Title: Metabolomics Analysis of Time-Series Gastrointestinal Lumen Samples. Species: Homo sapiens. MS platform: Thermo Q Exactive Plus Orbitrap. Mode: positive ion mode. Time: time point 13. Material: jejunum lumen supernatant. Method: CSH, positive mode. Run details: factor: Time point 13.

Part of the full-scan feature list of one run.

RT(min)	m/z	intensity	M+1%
7.41	787.6034	8.4e5	54
7.41	828.6955	2.5e5	45
7.41	214.1096	2.4e5	-
7.41	851.6816	2.2e5	-
7.43	852.6915	2.6e5	42
7.43	667.5297	2.1e5	56
7.43	214.0646	1.4e5	-
7.43	158.0354	1.4e5	-
7.43	237.0770	1.3e5	-
7.43	159.0273	1.2e5	-
7.43	243.9426	1.2e5	-
7.43	214.1130	2.2e5	-
7.43	198.1966	1.3e5	-
7.46	196.1818	2.0e5	-
7.46	198.1968	1.7e5	-
7.46	158.1910	1.5e5	-
7.46	215.1058	1.3e5	-
7.46	214.0326	7.0e5	-
7.46	893.5590	2.1e5	56
7.47	430.2452	2.5e5	-
7.47	630.5823	1.6e5	-
7.48	214.1506	5.6e5	-
7.48	187.0624	3.8e5	-
7.48	356.9108	2.9e5	-
7.48	196.1197	1.2e5	-
7.48	195.1866	1.2e5	-
7.49	139.1235	7.3e5	-
7.51	142.0044	3.4e5	-
7.51	252.0468	1.6e5	-
7.51	410.8580	1.3e5	-
7.52	815.7029	1.6e5	-
7.53	214.0352	6.7e5	-
7.56	828.6963	7.6e5	52
7.56	810.6837	3.1e5	49
7.56	334.2367	1.2e5	-
7.56	302.1417	1.2e5	-
7.57	214.1478	7.2e5	13
7.57	196.1803	1.8e5	-
7.58	214.0714	3.4e5	-
7.58	214.1165	1.5e5	-
7.59	130.1617	1.6e5	-
7.59	213.2286	1.5e5	-
7.59	214.9576	1.5e5	-
7.61	832.2446	6.6e5	70
7.62	196.1819	1.7e5	-
7.62	636.5074	1.6e5	-
7.63	142.0044	3.4e5	-
7.63	140.9979	1.2e5	-
7.64	214.0305	5.5e5	-
7.64	871.5771	3.5e5	82
7.64	614.5746	2.7e5	43
7.64	579.5369	1.9e5	49
7.64	576.5374	1.5e5	-
7.64	642.6058	1.2e5	-
7.65	635.5040	3.9e5	-
7.65	1009.8082	3.2e5	57
7.66	178.1235	1.4e5	-
7.67	788.6065	1.4e5	-
7.68	214.1096	2.5e5	-
7.69	142.0044	3.4e5	-
7.69	213.2290	1.5e5	-
7.71	252.0468	1.8e5	-
7.72	334.2366	1.3e5	-
7.72	158.0353	1.2e5	-
7.72	214.0331	7.5e5	-
7.73	214.1165	1.4e5	-
7.73	524.8455	1.2e5	-
7.74	670.6138	4.1e5	56
7.74	130.1618	1.9e5	-
7.75	648.6323	2.2e5	57
7.75	834.6827	2.1e5	56
7.75	589.5189	1.3e5	-
7.76	139.1235	6.7e5	-
7.77	214.0679	1.8e5	-
7.77	398.8990	1.7e5	-
7.77	955.7620	1.3e5	35
7.78	644.5978	7.0e5	43
7.78	135.1021	6.4e5	-
7.78	214.0297	4.1e5	-
7.78	706.6347	1.5e5	59
7.78	750.5591	1.4e5	31
7.78	604.6052	1.3e5	-
7.79	622.6160	3.4e5	55
7.79	676.8665	1.3e5	-
7.79	139.1235	6.9e5	-
7.80	142.0044	3.8e5	-
7.81	214.1062	5.3e5	-
7.81	159.0273	1.6e5	-
7.81	214.1131	1.5e5	-
7.81	284.9113	1.3e5	-
7.82	643.5882	2.8e5	-
7.82	852.6927	2.3e5	57
7.82	615.5565	2.2e5	-
7.82	830.7119	1.4e5	-
7.82	684.6306	2.3e5	50
7.82	158.0200	1.2e5	-
7.82	128.9540	1.2e5	-
7.83	131.1634	7.4e5	-
7.83	214.1452	6.5e5	-
7.83	196.1810	1.8e5	-
7.83	198.1967	1.6e5	-
7.84	847.6451	1.2e5	-
7.85	614.5533	4.9e5	-
7.85	642.5856	4.6e5	-
7.85	698.6472	1.7e5	62
7.85	1009.7865	1.4e5	-
7.85	641.5645	1.2e5	-
7.85	635.4828	3.2e5	49
7.85	346.8823	1.2e5	-
7.86	252.0469	2.0e5	-
7.86	864.6945	1.8e5	55
7.87	214.0299	4.3e5	-
7.87	144.1753	1.9e5	-
7.87	772.2773	1.7e5	79
7.88	214.0748	5.2e5	-
7.89	214.0680	1.7e5	-
7.89	214.1164	1.4e5	-
7.91	466.8871	2.1e5	-
7.92	139.1236	6.8e5	-
7.92	478.8455	1.3e5	-
7.92	214.1131	1.6e5	-
7.93	196.1808	1.8e5	-
7.94	277.2174	1.7e5	-
7.94	291.2443	1.3e5	-
7.95	769.4532	2.8e5	53
7.95	896.7211	2.8e5	56
7.95	836.6985	2.7e5	-
7.95	874.7379	1.4e5	-
7.96	198.1776	3.2e5	-
7.96	213.2287	1.8e5	-
7.97	214.9577	1.6e5	-
7.98	534.8747	1.9e5	-
7.98	837.7015	1.3e5	-
7.99	804.5496	2.1e5	-
7.99	281.2682	1.4e5	-
7.99	334.2366	1.3e5	-
7.99	624.6309	1.3e5	-
7.99	835.6452	1.2e5	54
7.99	646.6133	1.2e5	-
8.00	653.5662	8.9e5	44
8.00	669.5402	3.7e5	44
8.00	415.2742	3.4e5	-
8.00	214.1130	1.8e5	-
8.00	172.1339	1.2e5	-
8.02	214.1462	5.9e5	-
8.02	138.1283	1.8e5	-
8.02	125.1078	5.4e5	-
8.02	198.1966	1.3e5	-
8.03	878.7096	3.4e5	44
8.03	613.5732	3.0e5	49
8.03	297.2633	1.5e5	-
8.03	648.6106	1.2e5	-
8.03	787.6031	1.2e5	-
8.06	668.6580	1.3e5	24
8.07	861.6621	5.9e5	56
8.07	636.6314	2.5e5	53
8.07	880.7254	2.0e5	84
8.07	556.8625	1.6e5	-
8.08	214.0307	6.0e5	-
8.08	658.6140	3.5e5	55
8.09	214.1489	7.0e5	-
8.10	214.0679	1.7e5	-
8.10	304.2622	1.2e5	-
8.11	142.9968	2.8e5	-
8.11	214.0609	1.2e5	-
8.12	906.2639	6.0e5	75
8.12	813.5708	2.2e5	51
8.12	933.2724	1.3e5	91
8.13	214.0342	7.6e5	-
8.15	214.1459	6.7e5	-
8.15	153.1392	2.3e5	-
8.15	214.1132	1.9e5	-
8.16	649.5194	1.6e5	-
8.17	878.7097	6.7e5	63
8.17	856.7269	2.2e5	50
8.17	478.8456	1.3e5	-
8.18	178.1346	1.2e5	-
8.20	142.1596	1.3e5	-
8.20	214.0679	2.2e5	-
8.23	158.0200	1.3e5	-
8.24	341.3178	1.9e5	-
8.24	140.0687	1.4e5	-
8.24	291.2443	1.2e5	-
8.24	279.2332	6.3e5	16
8.25	214.0323	7.2e5	-
8.25	1272.1330	5.9e5	100
8.25	214.1450	5.6e5	-
8.25	1037.8407	5.0e5	65
8.25	715.5493	3.4e5	46
8.25	153.1392	2.6e5	-
8.25	712.6846	2.3e5	-
8.25	196.1599	1.8e5	-
8.25	824.6490	1.6e5	-
8.25	209.2021	1.5e5	-
8.26	670.6380	5.8e5	58
8.26	726.7002	2.8e5	53
8.26	341.3066	1.3e5	-
8.26	397.3805	1.2e5	-
8.27	214.1096	3.5e5	-
8.28	823.6452	2.9e5	-
